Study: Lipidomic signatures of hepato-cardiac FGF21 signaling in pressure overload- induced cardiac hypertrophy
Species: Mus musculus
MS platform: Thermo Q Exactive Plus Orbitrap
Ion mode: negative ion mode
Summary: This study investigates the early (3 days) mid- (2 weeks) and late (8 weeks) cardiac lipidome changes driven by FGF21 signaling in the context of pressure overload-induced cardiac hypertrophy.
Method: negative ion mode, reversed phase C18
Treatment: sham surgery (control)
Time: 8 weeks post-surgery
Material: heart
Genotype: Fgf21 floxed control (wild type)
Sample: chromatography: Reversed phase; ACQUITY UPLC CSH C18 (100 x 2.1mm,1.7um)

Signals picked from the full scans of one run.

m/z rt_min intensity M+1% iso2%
257.0051 9.05 6.4e4 - -
941.4211 9.07 4.9e5 - -
938.4221 9.07 4.9e5 37 52
946.4231 9.07 3.5e5 42 -
212.8487 9.07 3.4e5 - -
945.4241 9.07 3.3e5 - -
882.4607 9.07 1.9e5 57 35
210.8478 9.07 1.8e5 - -
864.4706 9.07 1.6e5 - -
214.8508 9.07 1.2e5 - -
397.0309 9.07 8.0e4 - -
399.0102 9.07 7.2e4 - -
581.0246 9.07 6.1e4 - -
916.4720 9.08 3.1e5 - -
762.5461 9.08 2.3e5 57 -
725.6421 9.08 1.8e5 - -
593.0438 9.08 7.3e4 - -
609.0387 9.08 6.5e4 - -
631.0417 9.08 6.3e4 - -
211.8462 9.08 6.2e4 - -
834.5282 9.09 2.1e5 - -
211.8493 9.09 1.4e5 - -
180.8550 9.09 1.1e5 - -
527.0349 9.09 6.5e4 - -
481.0129 9.09 6.2e4 - -
159.8926 9.10 3.9e5 - -
174.8598 9.10 3.9e5 - -
179.8591 9.10 2.6e5 - -
209.8491 9.10 2.3e5 - -
182.8555 9.10 2.1e5 - -
214.8458 9.10 1.0e5 - -
208.8483 9.10 9.6e4 - -
181.8562 9.10 9.3e4 - -
865.4742 9.10 7.1e4 - -
661.0317 9.10 6.3e4 - -
177.8589 9.11 3.4e5 - -
158.8918 9.11 2.1e5 - -
182.8606 9.11 2.1e5 - -
176.8582 9.11 1.6e5 - -
184.8576 9.11 7.2e4 - -
473.2829 9.12 2.4e5 - -
179.8560 9.12 1.2e5 - -
351.0091 9.12 9.7e4 - -
543.0467 9.12 7.1e4 - -
178.8577 9.14 3.6e5 - -
746.6161 9.14 2.0e5 - -
206.8500 9.14 1.8e5 - -
801.5658 9.14 1.7e5 53 -
917.4735 9.14 1.2e5 - -
252.9905 9.14 6.7e4 - -
695.5043 9.15 3.7e5 51 -
598.5171 9.15 2.6e5 37 -
176.8584 9.15 1.9e5 - -
763.5700 9.15 1.8e5 - -
205.8770 9.15 1.1e5 - -
465.0181 9.15 7.8e4 - -
970.4363 9.15 6.7e4 - -
892.4816 9.16 1.6e5 61 -
579.0280 9.16 8.1e4 - -
577.0320 9.16 6.5e4 - -
210.8479 9.18 1.5e5 - -
584.5267 9.18 1.3e5 40 -
487.0209 9.18 8.2e4 - -
447.0278 9.18 7.9e4 - -
264.9908 9.18 6.6e4 - -
565.0491 9.18 6.5e4 - -
206.8784 9.18 6.3e4 - -
905.4405 9.18 6.3e4 - -
158.0811 9.19 4.9e5 - -
159.9744 9.19 2.4e5 - -
941.4856 9.19 1.3e5 63 -
204.8782 9.19 1.1e5 - -
241.0103 9.19 9.3e4 - -
156.0654 9.19 8.9e4 - -
401.0061 9.19 7.7e4 - -
356.9995 9.19 7.1e4 - -
429.0370 9.19 6.9e4 - -
527.0154 9.19 6.3e4 - -
599.0353 9.19 6.1e4 - -
762.5669 9.21 4.2e5 - -
336.8564 9.21 3.6e5 - -
180.8894 9.21 7.4e4 - -
301.8665 9.21 6.3e4 - -
243.8241 9.23 4.9e5 - -
245.8244 9.23 3.1e5 - -
201.8582 9.23 2.9e5 - -
334.8557 9.23 2.8e5 - -
248.8258 9.23 2.4e5 - -
335.8569 9.23 1.8e5 - -
338.8582 9.23 1.6e5 - -
212.9102 9.23 1.1e5 - -
259.0010 9.23 9.7e4 - -
243.9530 9.23 8.0e4 - -
497.0247 9.23 7.4e4 - -
820.5868 9.23 6.8e4 - -
403.0216 9.23 6.4e4 - -
240.8251 9.24 4.3e5 - -
242.8234 9.24 3.0e5 - -
333.8568 9.24 2.6e5 - -
243.9058 9.24 1.6e5 - -
332.8561 9.24 1.5e5 - -
226.9943 9.24 8.4e4 - -
818.5724 9.24 7.6e4 57 -
235.1085 9.24 7.2e4 - -
557.0255 9.24 6.1e4 - -
258.9009 9.25 2.0e5 - -
840.6132 9.25 1.1e5 64 -
202.8565 9.25 8.2e4 - -
274.8961 9.25 6.2e4 - -
171.8843 9.27 7.0e4 - -
330.8577 9.29 1.9e5 - -
217.8777 9.29 9.4e4 - -
200.8505 9.29 9.1e4 - -
244.8971 9.30 4.6e5 - -
199.8503 9.30 4.0e5 - -
245.8947 9.30 3.3e5 - -
198.9035 9.30 1.9e5 - -
216.8532 9.30 1.3e5 - -
868.6086 9.30 1.1e5 56 -
227.9067 9.30 1.0e5 - -
240.9113 9.30 7.6e4 - -
247.8239 9.30 7.4e4 - -
304.8662 9.30 7.2e4 - -
341.8579 9.30 6.6e4 - -
228.9054 9.31 7.0e4 - -
220.8769 9.32 2.3e5 - -
359.8463 9.32 9.5e4 - -
206.9720 9.32 7.1e4 - -
183.9163 9.34 1.4e5 - -
226.9087 9.34 6.8e4 - -
158.8919 9.36 3.3e5 - -
198.9410 9.36 3.0e5 - -
219.8781 9.36 2.0e5 - -
203.9402 9.36 1.9e5 - -
1141.8446 9.36 1.8e5 - -
726.5459 9.36 1.4e5 43 -
342.8558 9.36 1.1e5 - -
180.9725 9.36 8.5e4 - -
161.8883 9.36 7.9e4 - -
166.0862 9.36 7.7e4 - -
515.0151 9.36 6.9e4 - -
155.8858 9.37 2.5e5 - -
204.9886 9.37 7.4e4 - -
172.8887 9.37 6.6e4 - -
222.9994 9.37 6.5e4 - -
834.6032 9.37 6.1e4 - -
897.5988 9.38 7.0e4 - -
713.5333 9.40 9.3e4 - -
469.0296 9.40 7.3e4 - -
642.5325 9.41 6.9e4 - -
307.0024 9.41 6.3e4 - -
840.6226 9.42 7.9e4 - -
994.5859 9.42 7.7e4 - -
1029.5390 9.42 6.2e4 - -
712.5296 9.43 1.6e5 - -
861.5944 9.43 1.3e5 - -
844.5955 9.43 1.2e5 - -
339.0087 9.43 8.1e4 - -
381.0200 9.43 6.5e4 - -
816.6329 9.45 2.7e5 35 -
178.8576 9.45 2.6e5 - -
212.8486 9.45 2.2e5 - -
176.8581 9.45 9.3e4 - -
251.1401 9.45 7.5e4 - -
501.0367 9.45 7.1e4 - -
210.8477 9.46 1.5e5 - -
645.0379 9.49 6.8e4 - -
299.0155 9.49 6.4e4 - -
473.2828 9.50 2.3e5 - -
730.6188 9.50 1.9e5 - -
918.4213 9.50 1.5e5 66 73
511.0401 9.50 7.9e4 - -
525.0190 9.50 6.3e4 - -
573.0568 9.50 6.2e4 - -
838.5968 9.52 4.5e5 49 -
182.8605 9.52 2.2e5 - -
176.8580 9.52 2.0e5 - -
182.8555 9.52 1.5e5 - -
181.8561 9.52 9.5e4 - -
413.0259 9.52 8.7e4 - -
399.0104 9.52 7.9e4 - -
197.0023 9.52 7.5e4 - -
914.4216 9.52 7.4e4 - -
209.8798 9.52 7.3e4 - -
1007.8985 9.52 7.1e4 - -
210.8476 9.53 2.1e5 - -
214.8457 9.53 1.5e5 - -
211.8462 9.53 9.3e4 - -
649.0334 9.53 6.5e4 - -
1143.8505 9.54 7.7e4 - -
513.0194 9.54 6.7e4 - -
872.4766 9.56 5.0e5 43 -
768.5577 9.56 4.4e5 49 -
1027.8670 9.56 3.3e5 - -
842.5331 9.56 3.1e5 - -
625.0498 9.56 9.0e4 - -
775.2512 9.56 8.5e4 - -
840.6037 9.56 7.5e4 - -
353.2012 9.56 7.2e4 - -
463.0228 9.56 7.0e4 - -
955.4312 9.58 3.8e5 37 -
922.4761 9.58 3.6e5 - -
586.4980 9.58 1.6e5 - -
208.8482 9.58 9.0e4 - -
773.8361 9.58 7.6e4 - -
593.0439 9.58 7.5e4 - -
1044.8575 9.58 7.3e4 - -
565.0123 9.58 7.2e4 - -
765.5861 9.59 4.0e5 26 -
327.2334 9.59 9.7e4 - -
559.0413 9.59 7.7e4 - -
725.4022 9.59 7.5e4 - -
731.6217 9.59 6.7e4 - -
780.5548 9.60 4.8e5 53 16
1028.8705 9.60 2.8e5 43 -
1326.0723 9.60 1.5e5 115 -
803.5704 9.60 1.5e5 - -
650.4466 9.60 1.4e5 - -
843.5356 9.60 1.4e5 - -
651.4488 9.60 1.1e5 - -
659.0362 9.60 7.2e4 - -
746.6153 9.61 4.2e5 32 -
725.6422 9.61 3.3e5 - -
900.4867 9.61 2.1e5 61 -
551.5244 9.61 1.4e5 - -
727.4038 9.61 7.0e4 - -
445.0321 9.61 7.0e4 - -
710.5041 9.62 4.9e5 47 16
550.5212 9.62 1.8e5 - -
209.8490 9.62 1.8e5 - -
176.8584 9.62 1.7e5 - -
210.8476 9.62 1.5e5 - -
641.0448 9.62 6.3e4 - -
729.6163 9.64 3.9e5 - -
184.8576 9.64 8.4e4 - -
474.2864 9.64 8.4e4 - -
978.4416 9.64 8.0e4 - -
174.8598 9.65 3.2e5 - -
179.8590 9.65 2.4e5 - -
325.1809 9.65 1.7e5 27 42
726.6455 9.65 1.7e5 - -
161.9125 9.65 1.4e5 - -
214.8507 9.65 1.3e5 - -
180.8549 9.65 1.2e5 - -
253.1194 9.65 7.0e4 - -
212.8450 9.65 6.8e4 - -
178.8577 9.66 3.7e5 - -
177.8589 9.66 3.7e5 - -
182.8556 9.66 1.8e5 - -
211.8462 9.66 8.3e4 - -
726.4018 9.66 8.2e4 - -
481.3327 9.66 6.7e4 - -
701.5842 9.66 6.6e4 - -
210.8479 9.67 2.2e5 - -
207.8778 9.67 1.8e5 - -
206.8500 9.67 1.8e5 - -
1142.8474 9.67 1.7e5 34 -
179.8560 9.67 1.6e5 - -
904.4819 9.67 1.3e5 64 -
156.9798 9.67 1.2e5 - -
211.8493 9.67 1.1e5 - -
728.4023 9.67 1.1e5 - -
709.6473 9.67 8.9e4 - -
181.8562 9.67 7.1e4 - -
451.0392 9.67 6.3e4 - -
584.5263 9.69 9.8e4 - -
160.9727 9.69 6.9e4 - -
332.9985 9.69 6.8e4 - -
628.5530 9.72 9.9e4 51 -
159.0552 9.72 7.3e4 - -
203.8775 9.72 6.4e4 - -
367.0207 9.72 6.1e4 - -
953.4849 9.74 8.4e4 73 -
243.9530 9.75 9.6e4 - -
840.6234 9.75 7.8e4 - -
216.8533 9.83 2.0e5 - -
298.8675 9.83 8.6e4 - -
204.9397 9.84 5.0e5 - -
243.9058 9.84 2.2e5 - -
907.6287 9.84 1.6e5 - -
212.9103 9.84 1.3e5 - -
359.8463 9.84 9.1e4 - -
259.9011 9.84 7.6e4 - -
244.9038 9.85 6.8e4 - -
240.9113 9.86 9.8e4 - -
235.9306 9.86 7.4e4 - -
228.9053 9.86 7.1e4 - -
198.8637 9.87 2.2e5 - -
227.9067 9.87 1.3e5 - -
792.6046 9.87 1.0e5 - -
226.9088 9.87 7.7e4 - -
195.8544 9.87 6.6e4 - -
300.9920 9.87 6.6e4 - -
190.8584 9.87 6.5e4 - -
202.8565 9.89 1.3e5 - -
182.9184 9.89 6.8e4 - -
201.8583 9.90 4.5e5 - -
217.8778 9.90 2.6e5 - -
376.8364 9.90 8.8e4 - -
219.8749 9.90 8.1e4 - -
197.8515 9.90 8.0e4 - -
197.8558 9.90 7.5e4 - -
906.6251 9.91 2.7e5 - -
183.9163 9.91 2.2e5 - -
674.5141 9.91 1.8e5 47 -
894.6252 9.91 1.6e5 56 -
247.8923 9.91 9.3e4 - -
274.8962 9.91 8.2e4 - -
855.5965 9.91 8.2e4 - -
349.8174 9.91 8.0e4 - -
184.8631 9.92 9.1e4 - -
356.9996 9.92 6.6e4 - -
789.5665 9.92 6.5e4 - -
171.8843 9.93 1.5e5 - -
804.5778 9.93 9.7e4 - -
178.8578 9.95 1.3e5 - -
752.5617 9.99 2.5e5 42 -
247.8239 9.99 1.3e5 - -
178.8576 9.99 1.2e5 - -
667.5169 9.99 7.3e4 - -
826.5777 9.99 7.1e4 61 -
633.5587 10.00 6.6e4 - -
215.8454 10.02 7.1e4 - -
925.4917 10.03 8.4e4 59 -
341.8849 10.03 8.4e4 - -
293.1797 10.03 7.5e4 - -
334.8558 10.05 4.3e5 - -
333.8568 10.05 3.8e5 - -
258.9010 10.05 3.2e5 - -
332.8562 10.05 2.1e5 - -
205.8771 10.05 1.2e5 - -
802.5770 10.05 8.5e4 - -
876.4879 10.05 7.8e4 81 -
300.8659 10.05 6.5e4 - -
239.8173 10.05 6.4e4 - -
840.6133 10.06 4.1e5 53 24
814.5984 10.06 2.5e5 52 -
302.8655 10.06 8.4e4 - -
335.8569 10.08 2.4e5 - -
212.9974 10.08 9.2e4 - -
206.8784 10.08 7.4e4 - -
176.8584 10.08 7.3e4 - -
245.8160 10.09 8.8e4 - -
301.8666 10.09 7.8e4 - -
622.5424 10.09 7.3e4 - -
397.0312 10.09 6.9e4 - -
892.4818 10.12 2.0e5 - -
337.8562 10.12 7.1e4 - -
543.0468 10.12 6.5e4 - -
245.8244 10.13 4.3e5 - -
242.8235 10.13 4.1e5 - -
940.4872 10.13 1.3e5 - -
255.0061 10.13 6.1e4 - -
330.8578 10.14 3.0e5 - -
893.4848 10.15 1.2e5 - -
204.8782 10.15 1.2e5 - -
941.4857 10.17 2.3e5 56 -
860.5443 10.17 9.5e4 57 -
248.8258 10.19 4.0e5 - -
178.8578 10.19 1.8e5 - -
866.6297 10.20 1.5e5 - -
844.6104 10.21 3.0e5 58 21
304.8662 10.21 1.2e5 - -
201.8792 10.21 1.1e5 - -
730.5408 10.22 8.2e4 67 -
244.8292 10.22 6.9e4 - -
338.8582 10.23 2.5e5 - -
241.8253 10.23 8.4e4 - -
818.5720 10.25 1.8e5 53 -
736.5718 10.26 7.7e4 - -
311.1639 10.28 1.4e5 - -
867.6330 10.28 8.4e4 - -
333.0187 10.28 7.0e4 - -
178.8578 10.30 1.4e5 - -
898.4764 10.31 1.4e5 - -
851.4740 10.31 1.3e5 31 -
371.0151 10.31 7.4e4 - -
176.8583 10.31 6.3e4 - -
899.4748 10.33 3.0e5 57 -
579.0280 10.33 6.8e4 - -
818.5334 10.35 9.2e4 52 -
932.6403 10.36 7.8e4 61 -
850.4709 10.37 2.5e5 - -
164.8880 10.37 1.4e5 - -
1027.8673 10.37 6.5e4 - -
857.5730 10.37 6.1e4 - -
729.6165 10.39 1.6e5 62 -
857.6123 10.39 1.0e5 - -
279.1717 10.39 9.1e4 - -
745.6116 10.42 4.1e5 44 -
952.5596 10.42 2.0e5 58 27
763.6046 10.42 1.7e5 28 -
725.6426 10.42 1.6e5 57 -
877.4890 10.42 1.1e5 35 -
161.8883 10.42 9.4e4 - -
775.5144 10.42 8.2e4 - -
831.6515 10.42 6.5e4 - -
173.0808 10.42 6.4e4 - -
829.6453 10.44 3.7e5 - -
843.5935 10.44 2.6e5 - -
